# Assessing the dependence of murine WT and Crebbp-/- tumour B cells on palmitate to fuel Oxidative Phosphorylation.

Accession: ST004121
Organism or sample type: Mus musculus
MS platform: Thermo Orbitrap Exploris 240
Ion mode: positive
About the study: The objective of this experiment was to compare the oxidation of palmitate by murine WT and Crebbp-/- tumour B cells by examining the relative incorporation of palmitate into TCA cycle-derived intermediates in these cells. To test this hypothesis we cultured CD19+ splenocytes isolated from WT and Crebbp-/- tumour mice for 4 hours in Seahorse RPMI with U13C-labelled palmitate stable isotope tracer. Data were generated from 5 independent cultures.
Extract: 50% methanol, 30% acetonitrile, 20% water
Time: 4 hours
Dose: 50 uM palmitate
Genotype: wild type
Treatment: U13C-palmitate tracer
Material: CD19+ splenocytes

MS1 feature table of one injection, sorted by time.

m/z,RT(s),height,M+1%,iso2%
206.154,104,4.7e4,-,-
212.090,105,7.4e5,-,-
215.094,105,4.0e5,-,-
550.709,105,2.3e5,53,-
128.082,105,1.1e5,-,-
235.077,105,1.1e5,-,-
129.066,105,9.8e4,-,-
296.052,105,7.6e4,-,-
624.858,105,7.5e4,-,-
339.621,106,5.4e5,28,-
445.667,106,1.5e5,-,-
592.386,106,1.5e5,-,-
658.248,106,1.4e5,-,-
252.049,106,9.9e4,-,-
467.147,106,9.1e4,-,-
166.975,106,8.7e4,-,-
340.619,106,8.1e4,-,-
166.086,106,7.3e4,-,-
176.092,106,7.2e4,-,-
868.345,106,5.3e4,-,-
212.104,107,3.6e5,-,-
212.052,107,1.7e5,-,-
427.154,107,1.4e5,-,-
291.069,107,8.9e4,-,-
227.200,107,7.4e4,-,-
139.018,107,7.1e4,-,-
124.076,107,4.3e4,-,-
461.139,108,2.6e5,-,-
212.111,108,6.3e4,-,-
216.159,108,5.6e4,-,-
656.755,108,5.5e4,-,-
212.034,109,1.2e5,-,-
234.069,109,1.1e5,-,-
323.175,109,8.4e4,-,-
98.071,110,6.4e5,-,-
103.087,110,5.0e5,-,-
447.161,110,2.7e5,21,-
218.139,110,2.1e5,-,-
299.258,110,4.8e4,-,-
239.106,111,4.2e5,-,-
